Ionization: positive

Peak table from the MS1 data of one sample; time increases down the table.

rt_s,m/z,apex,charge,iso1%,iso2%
692,287.087,1.7e5,-,-,-
692,365.068,1.3e5,-,-,-
692,249.071,1.3e5,-,-,-
692,205.082,1.2e5,-,-,-
692,158.045,8.8e4,-,-,-
692,452.151,6.6e4,-,-,-
692,408.160,6.2e4,-,-,-
692,424.156,6.0e4,-,-,-
692,307.065,5.5e4,-,-,-
692,269.077,5.1e4,-,-,-
692,475.203,4.0e4,-,-,-
692,305.116,3.9e4,-,-,-
694,993.906,1.6e5,-,-,-
694,404.025,1.6e5,-,-,-
694,621.192,1.6e5,2,59,-
694,410.073,5.8e4,-,-,-
694,426.006,4.4e4,-,-,-
694,284.052,4.2e4,-,-,-
694,329.047,3.7e4,-,-,-
694,193.134,3.6e4,-,-,-
694,557.084,3.4e4,-,-,-
695,247.988,4.5e4,-,-,-
697,994.107,9.3e4,-,-,-
697,712.791,7.3e4,-,-,-
697,237.169,3.4e4,-,-,-
698,828.088,4.2e5,-,-,-
698,621.442,2.3e5,-,-,-
698,710.506,2.1e5,-,-,-
698,621.568,1.8e5,-,-,-
698,482.997,1.6e5,-,-,-
698,831.254,1.1e5,-,-,-
698,263.087,9.8e4,-,-,-
698,355.027,8.5e4,-,-,-
698,461.995,7.7e4,-,-,-
698,766.930,7.4e4,-,-,-
698,196.982,6.6e4,-,-,-
698,766.697,5.8e4,-,-,-
698,394.090,5.1e4,-,-,-
698,712.934,5.1e4,-,-,-
698,461.001,3.9e4,-,-,-
698,415.028,3.8e4,-,-,-
698,177.087,3.6e4,-,-,-
698,162.998,3.5e4,-,-,-
700,446.022,1.5e5,-,-,-
700,469.000,1.0e5,-,-,-
700,295.051,7.2e4,-,-,-
700,408.106,4.9e4,-,-,-
700,367.035,4.8e4,-,-,-
700,248.983,4.5e4,-,-,-
702,462.992,2.8e5,1,20,8
702,330.029,1.4e5,-,-,-
702,268.967,7.0e4,-,-,-
702,388.087,5.8e4,-,-,-
702,334.984,5.5e4,-,-,-
702,233.015,5.3e4,-,-,-
702,831.423,5.0e4,-,-,-
702,414.950,3.6e4,-,-,-
702,461.016,3.5e4,-,-,-
702,291.082,3.4e4,-,-,-
703,338.071,2.3e5,1,12,-
703,830.755,1.6e5,-,-,-
703,712.648,1.4e5,-,-,-
703,746.098,8.1e4,1,29,-
703,408.006,5.9e4,-,-,-
703,621.819,5.3e4,-,-,-
703,313.064,4.3e4,-,-,-
703,230.027,4.2e4,-,-,-
703,336.077,4.0e4,-,-,-
703,498.971,3.6e4,-,-,-
703,651.138,3.6e4,-,-,-
705,343.084,1.5e5,-,-,-
705,645.130,1.4e5,1,31,-
705,84.044,1.4e5,-,-,-
705,996.504,6.7e4,-,-,-
705,351.066,6.7e4,-,-,-
705,412.962,3.9e4,-,-,-
706,362.062,1.5e5,1,20,-
706,311.112,1.3e5,-,-,-
706,308.108,6.8e4,-,-,-
706,215.066,5.6e4,-,-,-
706,997.106,4.6e4,-,-,-
706,164.060,4.5e4,-,-,-
708,267.118,3.6e4,-,-,-
708,371.001,3.4e4,-,-,-
709,234.077,2.1e5,-,-,-
709,623.442,9.4e4,-,-,-
709,623.066,3.9e4,-,-,-
711,161.165,3.7e4,-,-,-
712,712.218,2.8e5,-,-,-
712,830.922,1.2e5,-,-,-
712,238.038,1.2e5,-,-,-
712,175.181,9.5e4,-,-,-
712,250.051,6.3e4,-,-,-
712,467.996,4.5e4,-,-,-
712,473.264,4.2e4,-,-,-
712,70.570,4.0e4,-,-,-
714,712.075,2.9e5,1,9,-
714,712.361,2.4e5,-,-,-
714,712.504,1.9e5,-,-,-
714,711.931,1.1e5,-,-,-
714,996.705,9.0e4,-,-,-
714,831.088,8.5e4,2,62,-
714,623.567,6.1e4,-,-,-
714,284.099,5.3e4,-,-,-
714,172.024,5.2e4,-,-,-
714,996.904,5.0e4,-,-,-
714,658.126,3.7e4,-,-,-
715,146.165,2.6e5,-,-,-
715,651.114,1.2e5,1,29,20
715,231.043,1.1e5,-,-,-
715,164.103,4.8e4,-,-,-
715,185.038,4.1e4,-,-,-
715,691.135,3.4e4,-,-,-
717,641.148,1.6e5,1,25,-
717,310.086,1.4e5,-,-,-
717,484.116,1.3e5,-,-,-
717,157.170,1.2e5,-,-,-
717,618.163,1.1e5,-,-,-
717,623.191,9.4e4,-,-,-
717,623.317,8.2e4,-,-,-
717,590.089,7.5e4,-,-,-
717,308.082,7.4e4,2,48,-
717,70.570,5.7e4,-,-,-
717,129.139,5.5e4,-,-,-
717,159.186,4.5e4,-,-,-
717,824.245,4.0e4,-,-,-
718,669.078,2.2e5,1,26,45
718,613.106,8.6e4,1,26,-
718,613.116,6.8e4,-,-,-
718,706.369,4.4e4,-,-,-
720,340.028,7.7e4,-,-,-
720,259.092,7.4e4,-,-,-
720,454.096,6.3e4,-,-,-
720,236.051,5.9e4,-,-,-
720,298.187,4.4e4,-,-,-
720,612.126,4.1e4,-,-,-
720,399.144,3.5e4,-,-,-
721,657.123,1.5e5,-,-,-
721,195.025,9.5e4,-,-,-
721,324.085,6.8e4,-,-,-
721,613.199,6.2e4,-,-,-
721,278.087,4.3e4,-,-,-
721,89.107,3.9e4,-,-,-
723,464.097,3.0e5,1,21,-
723,117.114,1.3e5,-,-,-
723,207.109,1.1e5,-,-,-
723,556.137,1.0e5,1,23,-
723,248.076,7.4e4,-,-,-
723,457.303,3.8e4,-,-,-
726,263.087,4.1e5,1,9,-
726,270.148,3.1e5,1,9,-
726,232.093,1.2e5,-,-,-
726,322.069,5.6e4,-,-,-
726,380.075,4.3e4,-,-,-
727,245.077,1.3e5,-,-,-
727,716.982,4.0e4,-,-,-
727,524.956,3.7e4,-,-,-
729,249.071,1.5e5,-,-,-
729,428.084,1.0e5,-,-,-
731,523.972,3.0e5,1,20,12
731,990.916,9.1e4,1,35,27
731,97.029,8.2e4,-,-,-
731,97.027,7.6e4,-,-,-
731,363.050,7.6e4,-,-,-
731,528.926,6.2e4,1,28,-
731,561.968,6.1e4,-,-,-
731,711.125,5.3e4,-,-,-
731,985.970,4.1e4,-,-,-
732,444.031,2.5e5,1,12,-
732,564.998,8.0e4,1,28,-
732,194.016,5.3e4,-,-,-
732,621.938,4.1e4,-,-,-
732,466.013,3.8e4,-,-,-
732,566.924,3.8e4,-,-,-
732,563.949,3.6e4,-,-,-
732,312.092,3.5e4,-,-,-
734,506.959,3.7e5,-,-,-
734,367.093,1.6e5,-,-,-
734,320.054,1.3e5,-,-,-
734,323.058,1.3e5,-,-,-
734,215.081,1.3e5,-,-,-
734,201.039,9.2e4,-,-,-
734,364.098,7.3e4,-,-,-
734,569.953,7.1e4,1,33,-
734,191.012,6.1e4,-,-,-
734,522.933,4.3e4,-,-,-
734,993.067,3.6e4,-,-,-
735,528.942,1.1e5,-,-,-
735,360.047,7.2e4,-,-,-
735,142.939,5.7e4,-,-,-
735,436.101,3.5e4,-,-,-
737,243.026,4.2e4,-,-,-
738,384.077,1.1e5,-,-,-
738,310.008,8.7e4,-,-,-
738,292.982,4.3e4,-,-,-
740,189.160,1.3e5,-,-,-
740,698.970,6.1e4,1,36,-
740,389.032,6.0e4,-,-,-
740,314.964,3.4e4,-,-,-
741,215.016,3.1e5,-,-,-
741,297.056,1.9e5,1,18,15
741,256.030,9.4e4,-,-,-
741,341.003,6.5e4,-,-,-
741,264.071,4.5e4,-,-,-
743,331.007,3.9e4,-,-,-
743,309.040,3.4e4,-,-,-
744,278.012,3.4e4,-,-,-
746,176.139,1.4e5,-,-,-
746,236.998,1.1e5,-,-,-
746,606.084,1.0e5,1,19,-
746,100.112,8.5e4,-,-,-
746,230.990,3.7e4,-,-,-
746,697.987,3.4e4,-,-,-
749,505.961,3.4e5,-,-,-
749,369.249,1.6e5,1,20,-
749,505.975,1.6e5,-,-,-
749,112.051,7.2e4,-,-,-
749,543.959,3.9e4,-,-,-
751,546.988,1.7e5,1,21,9
751,522.988,7.2e4,1,25,-
751,356.075,6.1e4,-,-,-
751,527.958,3.9e4,-,-,-
752,527.942,9.2e4,-,-,-
754,507.962,6.4e4,-,-,-
754,362.071,4.2e4,-,-,-
755,116.071,2.7e5,1,7,-
755,188.055,1.5e5,-,-,-
755,115.087,7.3e4,-,-,-
758,271.006,4.7e4,-,-,-
760,306.093,3.9e5,1,10,-
760,292.988,1.5e5,-,-,-
760,263.087,8.1e4,-,-,-
760,384.053,6.8e4,-,-,-
760,344.049,6.0e4,-,-,-
760,221.003,4.9e4,-,-,-
760,400.089,4.8e4,-,-,-
761,328.075,2.9e5,1,11,-
761,266.050,3.6e4,-,-,-
765,392.082,1.1e5,-,-,-
766,218.988,3.8e4,-,-,-
766,414.064,3.7e4,-,-,-
769,144.982,2.5e5,-,-,-
769,424.101,1.3e5,1,17,-
771,144.102,1.8e5,-,-,-
772,199.143,5.2e4,-,-,-
774,162.132,4.7e4,-,-,-
777,350.039,4.9e4,-,-,-
778,328.057,3.8e5,1,12,5
778,309.079,1.2e5,-,-,-
778,177.033,6.4e4,-,-,-
778,344.031,5.3e4,-,-,-
778,144.928,4.4e4,-,-,-
782,231.043,3.5e4,-,-,-
789,545.967,2.0e5,1,35,-
789,563.977,9.5e4,1,19,25
791,586.994,3.0e5,1,27,19
791,545.982,1.8e5,-,-,-
791,467.108,6.5e4,-,-,-
791,585.959,6.3e4,-,-,-
791,583.964,3.6e4,-,-,-
792,562.993,1.2e5,-,-,-
792,988.706,7.2e4,-,-,-
792,567.964,7.0e4,-,-,-
792,643.943,3.9e4,-,-,-
794,152.057,1.3e5,-,-,-
794,567.948,1.0e5,1,32,22
794,598.068,7.8e4,1,23,-
794,405.009,5.2e4,-,-,-
794,603.024,4.4e4,-,-,-
796,988.588,8.5e4,-,-,-
796,177.087,7.2e4,-,-,-
796,363.055,3.6e4,-,-,-
797,988.527,7.8e4,-,-,-
799,144.982,2.5e5,1,6,-
799,988.411,5.1e4,-,-,-
799,988.883,3.4e4,-,-,-
802,83.060,2.0e5,-,-,-
802,989.767,4.8e4,-,-,-
803,988.646,7.7e4,1,56,-
811,988.824,9.0e4,1,48,-
811,129.102,7.2e4,-,-,-
813,988.469,5.7e4,-,-,-
813,857.168,5.7e4,-,-,-
813,933.779,5.1e4,-,-,-
814,246.181,3.1e5,1,13,-
814,779.790,1.1e5,-,-,-
814,988.527,9.4e4,1,29,-
814,179.035,5.1e4,-,-,-
814,191.077,5.1e4,-,-,-
814,239.083,3.5e4,-,-,-
816,137.117,8.9e4,-,-,-
816,72.081,8.6e4,-,-,-
816,177.109,8.2e4,-,-,-
816,987.757,3.6e4,-,-,-
817,199.091,1.4e5,-,-,-
817,988.764,7.2e4,-,-,-
817,154.130,7.2e4,-,-,-
817,366.214,4.4e4,-,-,-
817,84.081,4.4e4,-,-,-
817,259.149,3.4e4,-,-,-
819,154.124,2.5e5,-,-,-
819,714.725,1.9e5,-,-,-
819,779.426,1.9e5,-,-,-
819,779.517,1.7e5,-,-,-
819,136.100,1.0e5,-,-,-
819,714.474,8.5e4,-,-,-
819,90.095,8.3e4,-,-,-
819,857.468,7.8e4,-,-,-
819,857.268,4.7e4,-,-,-
819,989.587,3.5e4,-,-,-
820,714.642,1.8e5,-,-,-
820,714.558,1.7e5,2,46,-
820,715.143,3.8e4,-,-,-
822,857.368,8.4e4,-,-,-
822,857.670,7.7e4,-,-,-
825,234.982,1.1e5,-,-,-
825,779.244,5.2e4,-,-,-
827,714.809,1.5e5,-,-,-
827,714.892,1.1e5,-,-,-
830,779.335,1.0e5,-,-,-
833,367.134,2.4e5,1,15,-
833,380.129,9.5e4,-,-,-
833,70.065,9.0e4,-,-,-
833,857.569,7.8e4,-,-,-
833,476.196,6.3e4,-,-,-
834,779.609,1.6e5,-,-,-
834,555.146,9.4e4,1,25,-
834,709.091,4.5e4,-,-,-
834,681.099,3.6e4,-,-,-
834,400.054,3.4e4,-,-,-
834,952.409,3.4e4,-,-,-
836,276.071,1.7e5,1,19,-
836,286.055,1.5e5,-,-,-
836,687.110,1.5e5,1,26,-
836,194.045,1.2e5,-,-,-
836,258.060,9.5e4,-,-,-
836,212.055,8.9e4,-,-,-
836,175.056,7.8e4,-,-,-
836,660.172,6.7e4,-,-,-
836,199.143,3.6e4,-,-,-
836,127.062,3.4e4,-,-,-
837,385.072,1.3e5,1,29,-
837,779.699,1.1e5,-,-,-
837,407.054,8.8e4,1,19,-
837,382.014,6.9e4,-,-,-
837,75.075,5.5e4,-,-,-
837,464.004,5.4e4,-,-,-
837,339.103,4.3e4,-,-,-
837,442.022,3.6e4,-,-,-
837,178.036,3.4e4,-,-,-
839,388.022,1.3e5,-,-,-
839,185.117,8.4e4,-,-,-
840,138.105,1.1e5,-,-,-
840,518.172,9.5e4,-,-,-
840,175.108,8.8e4,-,-,-
840,714.391,6.5e4,-,-,-
840,157.109,6.2e4,-,-,-
840,857.769,4.7e4,-,-,-
840,429.036,3.7e4,-,-,-
842,175.111,2.7e5,-,-,-
842,130.098,2.6e5,-,-,-
842,175.057,1.6e5,-,-,-
842,714.976,1.3e5,-,-,-
842,779.883,8.3e4,-,-,-
842,175.131,6.2e4,-,-,-
842,710.219,4.7e4,-,-,-
842,175.104,4.5e4,-,-,-
842,73.063,3.8e4,-,-,-
844,158.092,3.7e5,1,6,-
844,70.065,2.5e5,-,-,-
844,386.206,8.2e4,-,-,-
844,779.973,6.9e4,-,-,-
844,185.138,5.6e4,-,-,-
844,828.089,4.0e4,-,-,-
845,184.130,3.3e5,-,-,-
845,175.125,3.0e5,-,-,-
845,175.180,1.9e5,-,-,-
845,714.892,1.3e5,-,-,-
845,327.008,1.1e5,-,-,-
845,75.075,1.0e5,-,-,-
845,116.071,1.0e5,-,-,-
845,87.079,4.1e4,-,-,-
845,74.023,3.8e4,-,-,-
845,179.064,3.4e4,-,-,-
847,175.112,2.9e5,-,-,-
847,253.096,8.0e4,-,-,-
847,349.230,5.8e4,-,-,-
847,185.060,5.6e4,-,-,-
847,213.075,5.3e4,-,-,-
847,248.123,4.2e4,-,-,-
847,175.144,4.0e4,-,-,-
847,421.335,3.8e4,-,-,-
847,155.082,3.6e4,-,-,-
848,207.109,3.0e5,-,-,-
848,187.131,8.9e4,-,-,-
850,219.083,2.4e5,-,-,-
850,128.953,1.8e5,-,-,-
850,185.136,1.5e5,-,-,-
850,167.104,1.2e5,-,-,-
850,175.182,1.2e5,-,-,-
